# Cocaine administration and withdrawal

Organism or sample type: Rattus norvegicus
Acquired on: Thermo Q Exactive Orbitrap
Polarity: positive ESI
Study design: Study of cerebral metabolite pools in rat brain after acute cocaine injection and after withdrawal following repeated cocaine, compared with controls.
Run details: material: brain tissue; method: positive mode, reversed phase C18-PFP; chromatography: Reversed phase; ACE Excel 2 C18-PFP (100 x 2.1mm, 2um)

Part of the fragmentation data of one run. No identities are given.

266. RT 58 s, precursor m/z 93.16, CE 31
Mass|Abundance
57.07|147
75.03|999

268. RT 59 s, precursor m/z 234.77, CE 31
Mass|Abundance
72.06|25
118.05|999
163.12|23
179.12|50
190.99|24
217.04|125

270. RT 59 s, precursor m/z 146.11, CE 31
Mass|Abundance
60.10|152
85.23|39
86.22|310
87.10|914
88.12|30
104.05|696
105.18|33
111.12|23
127.07|39
128.15|999
129.05|468
130.00|22

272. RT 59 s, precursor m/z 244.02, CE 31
Mass|Abundance
112.19|999

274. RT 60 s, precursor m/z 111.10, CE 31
Mass|Abundance
82.16|242
83.23|836
84.15|999
85.00|79
93.14|302
94.20|431
111.17|408

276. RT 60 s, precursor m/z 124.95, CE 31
Mass|Abundance
57.13|64
58.21|62
67.25|60
68.11|268
69.16|232
78.99|77
80.22|62
81.14|411
82.25|323
83.20|168
84.12|103
92.11|21
95.24|47
96.13|188
97.17|816
98.27|58
106.14|320
107.08|999
108.26|336
110.32|32
125.13|166

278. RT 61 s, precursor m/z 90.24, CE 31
Mass|Abundance
61.26|76
62.13|190
70.90|21
72.13|999
73.17|20

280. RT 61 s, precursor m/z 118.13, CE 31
Mass|Abundance
72.10|999

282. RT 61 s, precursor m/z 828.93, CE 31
Mass|Abundance
324.88|355
451.12|408
486.87|999
504.75|284
648.81|878
699.35|218
737.23|217
764.04|678
766.17|267
767.45|416
788.33|125
798.42|537
810.49|897
811.32|197

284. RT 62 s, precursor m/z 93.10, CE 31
Mass|Abundance
57.11|69
75.18|999

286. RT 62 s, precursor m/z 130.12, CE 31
Mass|Abundance
84.12|999
112.15|75

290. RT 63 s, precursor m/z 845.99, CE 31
Mass|Abundance
324.13|65
324.95|184
486.52|977
487.20|32
519.35|209
554.81|60
571.30|106
645.33|134
648.83|999
649.44|51
667.07|167
708.27|194
734.94|227
764.25|41
768.61|54
809.31|127
810.82|411
828.64|983
829.32|49

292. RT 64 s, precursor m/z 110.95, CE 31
Mass|Abundance
55.26|94
66.32|28
67.09|78
68.16|386
69.14|648
70.30|42
71.01|64
81.16|70
82.11|194
83.09|999
84.14|47
93.13|894
94.24|38
94.89|27
102.15|23
111.11|190

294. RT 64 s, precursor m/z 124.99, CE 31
Mass|Abundance
67.30|26
68.20|76
69.17|113
79.16|83
80.21|45
81.20|149
82.18|33
83.17|61
84.16|26
96.09|70
97.14|378
98.15|49
106.05|100
107.08|999
108.14|114
125.08|83

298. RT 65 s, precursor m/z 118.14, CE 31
Mass|Abundance
72.12|999

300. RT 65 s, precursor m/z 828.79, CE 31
Mass|Abundance
325.27|549
343.17|225
375.17|587
486.85|554
504.14|166
593.91|308
612.15|232
648.74|499
720.36|363
747.15|999
760.65|472
768.01|541
776.73|187
788.18|341
791.34|99
809.20|202
810.98|951

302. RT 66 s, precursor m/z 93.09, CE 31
Mass|Abundance
57.08|129
75.03|999

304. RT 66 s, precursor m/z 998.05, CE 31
Mass|Abundance
289.16|31
325.01|516
450.78|22
486.06|181
486.81|999
504.33|37
648.22|207
648.84|466
666.71|247
810.90|254
827.35|22
828.84|400
848.86|21
915.35|21
978.56|60

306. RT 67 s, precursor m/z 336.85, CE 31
Mass|Abundance
169.18|999

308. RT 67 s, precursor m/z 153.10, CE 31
Mass|Abundance
107.06|303
136.07|999

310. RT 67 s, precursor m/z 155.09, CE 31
Mass|Abundance
107.17|94
108.16|326
109.10|321
136.22|79
137.08|999
138.10|991

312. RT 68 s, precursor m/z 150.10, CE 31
Mass|Abundance
104.08|311
133.02|999

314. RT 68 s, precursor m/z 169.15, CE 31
Mass|Abundance
123.43|22
124.11|46
126.07|61
141.05|999
142.13|42
151.16|96
152.06|258
153.07|30
169.16|23

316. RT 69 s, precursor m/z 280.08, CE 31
Mass|Abundance
262.16|999

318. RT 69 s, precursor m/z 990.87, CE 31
Mass|Abundance
454.18|930
486.49|403
494.39|999
592.06|373
594.63|249
602.74|271
666.74|168
807.54|694
821.54|305
825.86|679
973.06|388

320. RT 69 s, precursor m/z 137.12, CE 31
Mass|Abundance
57.15|33
64.29|21
65.13|195
73.15|58
78.06|64
85.26|71
90.19|85
90.91|60
93.14|48
94.08|75
95.17|117
100.18|36
101.18|25
109.30|32
110.10|29
119.02|849
137.08|999

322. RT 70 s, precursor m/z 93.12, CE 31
Mass|Abundance
57.09|111
75.06|999

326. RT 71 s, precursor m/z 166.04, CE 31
Mass|Abundance
131.11|24
148.96|999

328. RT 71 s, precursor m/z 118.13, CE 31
Mass|Abundance
72.11|999

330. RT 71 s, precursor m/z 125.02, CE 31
Mass|Abundance
57.23|42
67.24|40
68.14|76
69.14|135
79.07|67
80.39|91
81.26|177
82.11|110
83.17|78
83.98|30
95.09|47
96.04|122
97.08|379
98.21|50
105.97|235
107.11|999
108.20|48
125.16|130
